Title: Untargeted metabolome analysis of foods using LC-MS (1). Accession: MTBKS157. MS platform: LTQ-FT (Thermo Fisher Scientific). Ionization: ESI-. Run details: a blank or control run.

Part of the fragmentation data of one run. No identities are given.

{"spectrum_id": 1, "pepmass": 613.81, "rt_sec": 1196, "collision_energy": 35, "mz_array": [567.88,604.88,525.74,342.24,598.92,566.31,590.82,552.03], "intensity_array": [1.000,0.388,0.298,0.196,0.184,0.162,0.161,0.159]}

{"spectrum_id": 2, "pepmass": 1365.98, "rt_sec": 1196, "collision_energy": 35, "mz_array": [1346.96,415.17], "intensity_array": [1.000,0.341]}

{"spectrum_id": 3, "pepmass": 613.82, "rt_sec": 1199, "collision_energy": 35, "mz_array": [567.80,569.82,525.83,613.62,596.15,595.54,484.89,605.28,454.16,604.40,567.07,606.66,542.57], "intensity_array": [1.000,0.591,0.487,0.461,0.445,0.310,0.245,0.235,0.127,0.113,0.090,0.083,0.083]}

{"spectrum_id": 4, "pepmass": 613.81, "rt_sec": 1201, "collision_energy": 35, "mz_array": [604.69,595.89,576.62,599.32,517.27,569.85,584.03,398.57,468.09,573.79,526.18,566.72,590.30,570.69], "intensity_array": [1.000,0.778,0.374,0.363,0.338,0.338,0.292,0.214,0.210,0.201,0.200,0.177,0.131,0.104]}

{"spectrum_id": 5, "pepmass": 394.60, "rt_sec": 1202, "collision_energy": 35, "mz_array": [394.56,350.97,379.97,330.84,299.19,327.18,348.97,284.76,364.88,305.70,377.07,331.75], "intensity_array": [1.000,0.615,0.554,0.393,0.257,0.253,0.250,0.236,0.199,0.187,0.183,0.143]}

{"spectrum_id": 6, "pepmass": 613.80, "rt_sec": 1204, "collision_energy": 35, "mz_array": [605.90,508.26,590.58,525.80,554.88,595.88,595.24,566.78,591.32,567.83,599.74,569.28,470.86,581.35,523.70,325.62], "intensity_array": [1.000,0.956,0.744,0.686,0.531,0.528,0.510,0.402,0.364,0.357,0.313,0.253,0.230,0.173,0.130,0.098]}

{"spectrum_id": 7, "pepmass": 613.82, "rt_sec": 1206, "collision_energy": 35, "mz_array": [595.97,552.80,583.36,574.34,604.40,526.31,581.14,566.65,584.36,507.59,567.98,524.93,464.90], "intensity_array": [1.000,0.580,0.501,0.380,0.321,0.288,0.263,0.234,0.203,0.175,0.133,0.118,0.118]}

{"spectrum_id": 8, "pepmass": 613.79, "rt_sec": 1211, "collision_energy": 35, "mz_array": [545.03,595.71,579.73,525.74,526.70,522.65,467.98,371.17,555.81,590.76,550.85,569.45,469.13,542.73,465.84,567.88,523.77,568.71], "intensity_array": [1.000,0.895,0.855,0.727,0.477,0.265,0.247,0.223,0.214,0.200,0.195,0.189,0.173,0.168,0.147,0.130,0.110,0.088]}

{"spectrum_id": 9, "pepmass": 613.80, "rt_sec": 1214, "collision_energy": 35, "mz_array": [590.65,560.72,529.91,580.34,598.70,595.67,263.92,577.70,513.96,538.61,567.85,469.57,550.95,552.20], "intensity_array": [1.000,0.809,0.519,0.492,0.457,0.453,0.422,0.403,0.369,0.363,0.295,0.272,0.268,0.254]}

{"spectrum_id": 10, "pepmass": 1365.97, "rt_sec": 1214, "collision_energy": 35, "mz_array": [1043.10], "intensity_array": [1.000]}

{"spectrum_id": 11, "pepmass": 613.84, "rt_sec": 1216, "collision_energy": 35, "mz_array": [603.79,567.85,592.28,555.47,456.52,525.82,613.73,523.76,501.94,591.20], "intensity_array": [1.000,0.682,0.406,0.303,0.241,0.170,0.121,0.091,0.078,0.065]}

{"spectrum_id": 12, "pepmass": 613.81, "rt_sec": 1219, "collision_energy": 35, "mz_array": [591.22,567.93,595.63,552.08,604.85,525.82,590.49,521.91,577.90], "intensity_array": [1.000,0.851,0.513,0.270,0.176,0.111,0.076,0.048,0.046]}

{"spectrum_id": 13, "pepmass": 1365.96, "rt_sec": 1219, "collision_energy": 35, "mz_array": [1206.08], "intensity_array": [1.000]}

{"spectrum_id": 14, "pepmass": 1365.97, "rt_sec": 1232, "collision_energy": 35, "mz_array": [1339.39,943.98,1355.32], "intensity_array": [1.000,0.521,0.112]}

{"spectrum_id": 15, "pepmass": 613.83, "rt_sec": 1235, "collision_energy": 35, "mz_array": [595.87,543.24,539.98,583.64,590.95,526.00,604.67,575.85,572.94,578.92,567.04,536.87,572.31], "intensity_array": [1.000,0.911,0.385,0.337,0.239,0.235,0.233,0.216,0.196,0.146,0.138,0.128,0.118]}

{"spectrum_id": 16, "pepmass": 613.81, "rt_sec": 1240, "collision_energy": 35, "mz_array": [576.15,567.88,582.01,595.87,560.26,526.00,516.97,551.64,523.68,599.71,290.60,591.47,548.00,539.71,541.04,524.79], "intensity_array": [1.000,0.342,0.331,0.330,0.177,0.151,0.144,0.143,0.137,0.071,0.070,0.067,0.064,0.058,0.057,0.044]}

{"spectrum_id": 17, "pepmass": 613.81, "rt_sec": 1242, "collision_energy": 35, "mz_array": [595.25,590.80,525.68,569.17,567.86,406.83,517.89,597.91,445.05,570.93,538.06,514.80], "intensity_array": [1.000,0.869,0.714,0.191,0.149,0.145,0.133,0.119,0.119,0.112,0.097,0.046]}

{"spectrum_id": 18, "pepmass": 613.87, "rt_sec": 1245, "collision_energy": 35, "mz_array": [555.24,569.78,567.51,565.43,603.27,356.13,591.00,595.88,604.16,451.34,466.74,586.50,525.92,468.41], "intensity_array": [1.000,0.779,0.620,0.612,0.592,0.591,0.562,0.542,0.468,0.448,0.201,0.169,0.164,0.117]}

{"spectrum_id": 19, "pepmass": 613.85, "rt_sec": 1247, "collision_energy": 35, "mz_array": [568.12,591.09,584.03], "intensity_array": [1.000,0.234,0.227]}

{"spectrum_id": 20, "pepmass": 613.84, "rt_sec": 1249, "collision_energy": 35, "mz_array": [595.73,567.77,551.87,569.23,463.77,466.95,584.72,539.15,545.10,561.62,523.84], "intensity_array": [1.000,0.918,0.437,0.435,0.428,0.427,0.354,0.342,0.263,0.180,0.145]}

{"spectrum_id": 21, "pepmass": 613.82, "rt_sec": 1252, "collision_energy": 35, "mz_array": [567.85,550.33,595.42,525.90,590.80,596.03,585.94,604.41,600.05,581.15,602.84,569.35,590.16,188.84,507.52,557.87,546.81,462.08], "intensity_array": [1.000,0.553,0.526,0.440,0.411,0.243,0.225,0.222,0.207,0.178,0.159,0.129,0.127,0.112,0.106,0.102,0.089,0.059]}

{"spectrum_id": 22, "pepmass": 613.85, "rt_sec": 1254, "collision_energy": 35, "mz_array": [581.81,426.99,577.69,590.88,468.99,525.69,529.63,435.25,502.48,186.81,481.25,594.99,540.77,522.63], "intensity_array": [1.000,0.545,0.490,0.429,0.399,0.304,0.252,0.206,0.184,0.150,0.141,0.141,0.126,0.086]}

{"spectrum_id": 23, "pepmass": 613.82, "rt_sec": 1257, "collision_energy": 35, "mz_array": [584.72], "intensity_array": [1.000]}

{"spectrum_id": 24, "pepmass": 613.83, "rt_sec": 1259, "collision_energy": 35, "mz_array": [605.62,594.42,483.59,513.96,577.06,585.04,517.58,590.16,547.38,525.87,581.69,596.49,499.52,566.36], "intensity_array": [1.000,0.783,0.735,0.586,0.584,0.580,0.571,0.427,0.408,0.328,0.274,0.264,0.233,0.221]}

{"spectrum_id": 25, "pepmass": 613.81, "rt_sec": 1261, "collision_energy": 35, "mz_array": [566.76,545.75,595.89,594.97,567.82,604.32,525.66,539.89,590.18,559.16,591.02,524.91,438.05,451.93,542.73], "intensity_array": [1.000,0.842,0.820,0.818,0.817,0.621,0.536,0.485,0.363,0.323,0.255,0.124,0.118,0.112,0.098]}

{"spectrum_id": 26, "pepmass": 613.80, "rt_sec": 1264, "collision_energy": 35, "mz_array": [604.41,551.82,591.19,568.07,563.44,570.93,328.00,596.70,523.94,585.02,575.65,525.77,521.78,481.56,560.44,606.12,403.34,448.51,545.69,595.62], "intensity_array": [1.000,0.950,0.912,0.762,0.727,0.561,0.419,0.395,0.366,0.365,0.303,0.281,0.278,0.252,0.229,0.219,0.143,0.128,0.089,0.089]}

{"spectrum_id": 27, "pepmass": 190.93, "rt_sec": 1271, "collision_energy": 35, "mz_array": [146.89], "intensity_array": [1.000]}

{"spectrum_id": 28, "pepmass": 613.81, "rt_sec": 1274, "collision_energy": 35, "mz_array": [590.56,591.31,567.90,563.88,525.06,525.95,604.47,586.95,568.98,537.79,436.91,605.87,512.02], "intensity_array": [1.000,0.571,0.526,0.436,0.348,0.242,0.190,0.168,0.166,0.105,0.098,0.083,0.079]}

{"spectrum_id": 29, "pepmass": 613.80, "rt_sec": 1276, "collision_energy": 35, "mz_array": [595.85,596.74,613.61,604.17,525.96,567.67,581.07,548.00,540.77,561.05,591.96,577.87,530.06,598.72,569.94,568.79,544.68,541.81,582.19], "intensity_array": [1.000,0.867,0.805,0.740,0.594,0.574,0.480,0.475,0.450,0.397,0.358,0.322,0.301,0.291,0.259,0.200,0.141,0.085,0.074]}

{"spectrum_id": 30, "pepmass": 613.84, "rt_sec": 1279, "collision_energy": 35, "mz_array": [590.57,581.71,604.45,605.56,567.80,591.37,578.73,599.01,570.96,525.71,211.11,524.78,596.19], "intensity_array": [1.000,0.418,0.325,0.271,0.167,0.142,0.113,0.110,0.104,0.091,0.057,0.048,0.047]}

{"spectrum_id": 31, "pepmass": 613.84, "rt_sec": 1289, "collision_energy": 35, "mz_array": [601.69,567.78,569.71,595.81,605.00,596.71,467.85,602.33,575.75,399.96,545.47], "intensity_array": [1.000,0.450,0.376,0.339,0.313,0.139,0.087,0.081,0.061,0.061,0.057]}

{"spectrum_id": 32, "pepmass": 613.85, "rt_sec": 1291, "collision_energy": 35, "mz_array": [595.76,567.26,590.28,596.81,525.78,539.72,581.84,605.88,560.16,548.31,604.32,613.93,512.16,570.12,551.28,471.47,567.94,467.97,524.85], "intensity_array": [1.000,0.897,0.825,0.677,0.664,0.568,0.564,0.409,0.407,0.304,0.288,0.272,0.253,0.231,0.163,0.142,0.099,0.090,0.082]}

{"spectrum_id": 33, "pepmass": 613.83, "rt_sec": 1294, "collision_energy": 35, "mz_array": [567.82,590.14,569.81,604.52,330.12,595.68,528.44,594.52,605.45,542.01,596.94,435.75,581.86,467.95], "intensity_array": [1.000,0.888,0.572,0.341,0.340,0.294,0.248,0.239,0.223,0.189,0.153,0.146,0.145,0.071]}

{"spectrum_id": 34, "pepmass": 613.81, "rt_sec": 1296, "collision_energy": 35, "mz_array": [567.89,593.64,604.25,567.01,548.56,590.50,468.26,570.10,598.89,587.61,538.86,550.61,552.82,576.85,577.76,584.79,568.53,551.88,570.95,522.03], "intensity_array": [1.000,0.589,0.588,0.486,0.365,0.332,0.182,0.182,0.165,0.146,0.139,0.139,0.129,0.115,0.108,0.108,0.087,0.086,0.083,0.079]}

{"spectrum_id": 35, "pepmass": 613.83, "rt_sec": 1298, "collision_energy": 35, "mz_array": [567.86,604.41,590.77,595.93,578.62,595.04,575.35,569.43,577.60,580.16,530.05,556.98,525.65,557.67,549.88], "intensity_array": [1.000,0.950,0.912,0.832,0.532,0.532,0.515,0.390,0.368,0.348,0.333,0.142,0.131,0.105,0.096]}

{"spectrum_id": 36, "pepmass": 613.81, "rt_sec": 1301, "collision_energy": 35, "mz_array": [570.28,523.74,571.50,533.75,321.76,400.18,605.20,398.03,568.13,556.71,552.82,595.41], "intensity_array": [1.000,0.219,0.212,0.212,0.192,0.183,0.177,0.168,0.142,0.142,0.141,0.139]}

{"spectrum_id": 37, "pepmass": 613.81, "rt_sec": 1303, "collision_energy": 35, "mz_array": [577.97,590.51,395.47,525.76,567.29], "intensity_array": [1.000,0.544,0.352,0.316,0.299]}

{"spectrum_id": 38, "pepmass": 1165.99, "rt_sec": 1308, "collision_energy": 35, "mz_array": [1005.97,824.11,559.01], "intensity_array": [1.000,0.264,0.060]}

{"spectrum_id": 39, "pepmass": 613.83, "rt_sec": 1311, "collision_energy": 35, "mz_array": [580.97,569.87,540.74,599.90,466.88,470.02,525.68,522.91,568.10,590.19], "intensity_array": [1.000,0.784,0.659,0.458,0.353,0.340,0.301,0.204,0.163,0.144]}

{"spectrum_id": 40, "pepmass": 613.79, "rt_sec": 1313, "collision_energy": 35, "mz_array": [567.80,605.21,583.85,590.74,596.71,525.26,549.92,553.75,346.83,570.87,597.60,369.72,551.20,481.70,467.73,523.92], "intensity_array": [1.000,0.621,0.615,0.590,0.373,0.352,0.326,0.288,0.188,0.168,0.156,0.135,0.130,0.108,0.097,0.070]}

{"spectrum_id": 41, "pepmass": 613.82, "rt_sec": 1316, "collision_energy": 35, "mz_array": [567.83,592.55,525.94,591.39,581.86,542.78,586.27,596.42,595.78,583.56,567.14,538.75,470.96,569.04], "intensity_array": [1.000,0.932,0.862,0.532,0.427,0.383,0.376,0.305,0.216,0.190,0.173,0.144,0.107,0.082]}

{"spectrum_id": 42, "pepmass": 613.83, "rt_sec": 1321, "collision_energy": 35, "mz_array": [591.09,567.76,582.36,596.16,569.96,589.85,467.72,543.82,546.46,532.87,494.20,556.05,601.56,500.50], "intensity_array": [1.000,0.952,0.695,0.601,0.521,0.521,0.336,0.308,0.180,0.164,0.129,0.110,0.071,0.056]}

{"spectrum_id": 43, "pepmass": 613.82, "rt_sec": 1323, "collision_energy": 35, "mz_array": [592.76,567.77,529.76,467.59,590.99,581.26,526.03,570.85,568.43,605.32,596.85], "intensity_array": [1.000,0.708,0.683,0.415,0.399,0.206,0.165,0.155,0.109,0.100,0.056]}

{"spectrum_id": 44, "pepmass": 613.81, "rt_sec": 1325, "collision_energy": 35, "mz_array": [568.24,604.56,588.01,569.46,547.91,467.82,597.00,591.05,595.82,525.67,546.21,540.93], "intensity_array": [1.000,0.755,0.263,0.225,0.206,0.145,0.121,0.107,0.049,0.046,0.046,0.044]}

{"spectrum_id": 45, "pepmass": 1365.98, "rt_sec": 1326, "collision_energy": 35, "mz_array": [1205.94], "intensity_array": [1.000]}

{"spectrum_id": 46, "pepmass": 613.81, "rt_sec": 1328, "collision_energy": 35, "mz_array": [595.75,577.89,567.08,569.38,551.97,576.81,552.74,592.49,567.87,481.91,564.66,539.94,604.47,525.91,398.02], "intensity_array": [1.000,0.479,0.438,0.411,0.336,0.271,0.267,0.233,0.152,0.138,0.138,0.135,0.123,0.108,0.100]}

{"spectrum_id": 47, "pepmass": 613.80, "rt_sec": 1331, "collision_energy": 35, "mz_array": [525.86,604.20,577.03,567.56,591.50,568.43,604.88,569.65,467.47,305.82,479.80,542.70,595.78], "intensity_array": [1.000,0.503,0.456,0.387,0.277,0.252,0.211,0.117,0.088,0.082,0.080,0.065,0.054]}

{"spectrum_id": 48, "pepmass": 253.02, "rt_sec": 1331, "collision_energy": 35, "mz_array": [206.95], "intensity_array": [1.000]}

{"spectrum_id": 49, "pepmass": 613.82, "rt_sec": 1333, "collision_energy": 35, "mz_array": [525.84,569.77,595.31,567.77,590.73,575.34,577.43,549.88,568.80,592.59,551.69,523.95,475.70,420.28], "intensity_array": [1.000,0.745,0.673,0.532,0.526,0.498,0.276,0.152,0.130,0.123,0.119,0.085,0.064,0.057]}

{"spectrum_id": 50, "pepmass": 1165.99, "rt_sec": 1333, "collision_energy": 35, "mz_array": [1006.12], "intensity_array": [1.000]}

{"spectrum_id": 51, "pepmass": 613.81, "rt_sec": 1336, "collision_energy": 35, "mz_array": [604.49,595.60,590.21,589.02,525.78,569.44,590.93,567.45,570.34,605.29], "intensity_array": [1.000,0.690,0.439,0.368,0.338,0.240,0.237,0.145,0.129,0.115]}

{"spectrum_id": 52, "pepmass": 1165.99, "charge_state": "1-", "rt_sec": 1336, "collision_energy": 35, "mz_array": [1005.94,1144.93,1053.60,1147.37,829.07], "intensity_array": [1.000,0.112,0.091,0.074,0.041]}

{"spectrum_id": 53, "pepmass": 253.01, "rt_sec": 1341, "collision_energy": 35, "mz_array": [207.05,209.01,234.79], "intensity_array": [1.000,0.048,0.044]}

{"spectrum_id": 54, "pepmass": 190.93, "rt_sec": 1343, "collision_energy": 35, "mz_array": [146.92], "intensity_array": [1.000]}

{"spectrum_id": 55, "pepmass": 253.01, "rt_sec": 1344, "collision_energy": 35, "mz_array": [207.08,208.92,234.91], "intensity_array": [1.000,0.086,0.047]}

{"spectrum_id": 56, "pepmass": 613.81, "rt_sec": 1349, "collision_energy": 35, "mz_array": [591.87,590.10,525.76], "intensity_array": [1.000,0.719,0.663]}

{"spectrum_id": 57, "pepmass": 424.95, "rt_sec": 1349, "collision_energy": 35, "mz_array": [381.11,379.25,407.11,377.92,361.57,357.02,294.94,383.27,329.42,278.91,410.64,258.96,401.53], "intensity_array": [1.000,0.525,0.281,0.201,0.188,0.139,0.102,0.081,0.077,0.064,0.060,0.055,0.045]}

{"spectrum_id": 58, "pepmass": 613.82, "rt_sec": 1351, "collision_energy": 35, "mz_array": [567.75,604.45,565.02,526.00,595.02,559.84,467.80,534.79,591.32,585.35,575.28,581.68,555.88,592.38,595.97,569.20,596.68,590.47], "intensity_array": [1.000,0.728,0.597,0.372,0.258,0.207,0.203,0.195,0.172,0.165,0.131,0.123,0.123,0.122,0.110,0.098,0.081,0.063]}

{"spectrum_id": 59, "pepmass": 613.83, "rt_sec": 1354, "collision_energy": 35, "mz_array": [567.22,595.46,523.63,362.29,525.66,613.62,590.64,469.71,585.86,556.99,596.96,604.45], "intensity_array": [1.000,0.666,0.627,0.320,0.306,0.296,0.287,0.278,0.250,0.124,0.112,0.077]}

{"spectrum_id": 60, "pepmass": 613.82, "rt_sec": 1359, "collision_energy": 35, "mz_array": [600.83,525.94,604.83,594.33,581.14,213.69,568.61,567.59,478.15,570.13,595.83], "intensity_array": [1.000,0.617,0.472,0.467,0.441,0.348,0.307,0.306,0.193,0.135,0.120]}
